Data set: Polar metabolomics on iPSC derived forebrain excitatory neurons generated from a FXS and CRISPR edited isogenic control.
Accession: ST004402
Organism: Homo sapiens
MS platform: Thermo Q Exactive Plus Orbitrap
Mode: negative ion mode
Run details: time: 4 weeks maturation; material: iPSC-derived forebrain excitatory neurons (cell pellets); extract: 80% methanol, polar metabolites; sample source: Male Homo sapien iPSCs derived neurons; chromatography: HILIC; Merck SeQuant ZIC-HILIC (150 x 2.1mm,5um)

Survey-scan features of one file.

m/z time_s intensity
147.019 5 3.7e4
94.037 7 5.4e4
126.066 7 3.9e4
135.044 8 4.7e4
211.098 11 5.3e4
185.154 11 3.9e4
112.984 12 4.9e4
219.052 12 3.5e4
95.979 14 4.9e4
128.071 14 4.4e4
130.929 14 4.2e4
99.925 14 3.8e4
112.998 18 4.4e4
236.079 18 3.2e4
136.039 18 3.1e4
144.044 20 6.6e4
171.102 21 6.0e4
208.062 21 5.7e4
178.025 21 4.9e4
135.044 21 4.9e4
204.052 21 4.8e4
126.055 21 4.8e4
192.041 21 4.3e4
147.019 21 4.3e4
71.012 21 4.1e4
262.085 21 4.0e4
234.078 21 3.2e4
324.122 21 3.1e4
163.069 23 6.8e4
163.025 23 5.0e4
198.041 23 4.8e4
197.046 23 4.1e4
219.052 23 3.9e4
229.120 23 3.4e4
94.037 24 4.7e4
190.081 25 7.3e4
167.045 25 5.2e4
221.068 25 4.9e4
125.054 25 4.6e4
126.066 25 4.6e4
267.112 25 3.3e4
173.065 28 6.2e4
192.041 28 5.6e4
148.014 28 5.5e4
145.015 28 5.1e4
185.070 28 4.7e4
160.014 28 3.6e4
132.030 30 5.2e4
119.975 30 4.9e4
143.070 30 4.7e4
191.118 30 4.2e4
165.030 30 3.4e4
85.039 31 6.7e4
174.049 31 4.9e4
103.029 31 4.9e4
188.065 31 4.4e4
135.050 33 5.5e4
129.045 33 5.1e4
188.046 33 4.7e4
107.037 34 1.1e5
220.101 34 5.2e4
137.939 34 5.2e4
128.071 36 7.9e4
136.998 36 4.6e4
254.076 36 3.9e4
112.984 37 4.3e4
167.045 37 4.0e4
130.929 37 4.0e4
152.038 39 6.2e4
100.998 40 1.2e5
121.003 40 5.5e4
93.019 40 5.4e4
188.082 40 5.1e4
85.003 40 4.8e4
167.107 40 3.7e4
135.044 41 6.6e4
134.059 41 5.0e4
139.006 41 4.9e4
165.018 41 4.1e4
165.030 41 3.4e4
236.078 41 3.3e4
163.050 41 3.2e4
112.998 41 3.2e4
143.070 43 4.3e4
99.925 43 4.0e4
135.050 43 3.3e4
192.088 44 4.7e4
119.975 49 4.7e4
122.966 50 6.8e4
107.031 50 5.4e4
182.056 50 5.3e4
91.012 50 5.3e4
190.081 50 5.2e4
171.030 50 5.0e4
147.075 50 4.9e4
194.056 50 4.3e4
125.054 50 4.2e4
248.973 50 4.0e4
156.031 50 3.8e4
82.048 50 3.4e4
166.017 52 5.8e4
214.092 52 5.6e4
188.046 52 5.4e4
208.062 52 4.7e4
173.065 52 4.6e4
85.003 52 4.5e4
99.925 52 4.5e4
166.025 52 4.4e4
175.098 52 4.1e4
147.038 52 3.7e4
165.030 52 3.5e4
107.038 53 1.4e5
162.041 53 3.3e4
163.025 55 5.2e4
93.027 55 4.6e4
106.037 56 9.6e4
99.055 56 6.3e4
85.039 56 5.5e4
204.052 56 4.8e4
110.071 56 4.6e4
198.041 56 4.6e4
90.970 56 4.2e4
148.014 56 4.0e4
151.039 56 4.0e4
147.019 56 3.6e4
243.064 56 3.4e4
139.006 59 4.4e4
128.071 59 4.0e4
117.020 60 1.6e5
162.041 60 3.8e4
103.998 60 3.7e4
106.075 60 3.1e4
115.039 62 6.7e4
147.019 62 4.5e4
143.070 62 4.1e4
95.979 63 5.7e4
124.039 63 5.0e4
171.102 63 4.3e4
112.984 63 4.1e4
178.081 63 3.9e4
151.025 63 3.9e4
151.014 63 3.5e4
137.939 65 4.4e4
119.975 65 4.2e4
208.062 66 5.6e4
171.030 66 5.1e4
188.065 66 4.9e4
163.050 66 4.4e4
85.998 66 3.8e4
163.025 66 3.7e4
76.987 68 7.4e4
144.044 68 4.6e4
85.003 68 4.4e4
167.045 68 3.5e4
99.055 69 5.5e4
90.970 71 5.1e4
219.052 71 4.2e4
188.939 71 3.5e4
174.030 73 6.2e4
190.081 73 6.0e4
134.059 73 5.0e4
188.046 73 4.6e4
195.052 73 3.6e4
153.066 75 5.9e4
147.075 75 5.1e4
182.056 75 4.7e4
85.039 75 4.7e4
197.046 75 3.8e4
130.929 76 4.8e4
215.105 78 5.6e4
163.069 78 5.0e4
214.092 78 4.9e4
108.027 78 4.5e4
144.044 78 4.3e4
153.041 78 3.6e4
204.052 78 3.6e4
164.065 79 7.9e4
186.041 79 7.2e4
149.071 79 6.6e4
127.014 79 5.5e4
93.019 79 5.4e4
192.088 79 5.1e4
194.056 79 5.0e4
85.003 79 4.5e4
217.109 79 4.3e4
160.014 79 3.8e4
106.004 79 3.7e4
142.061 79 3.2e4
122.966 81 5.8e4
167.045 81 4.3e4
107.038 82 1.4e5
152.038 82 5.3e4
135.044 82 4.6e4
94.037 82 3.9e4
139.006 84 4.5e4
211.098 87 5.2e4
103.998 87 4.3e4
188.939 87 3.5e4
112.984 87 3.4e4
185.154 88 3.6e4
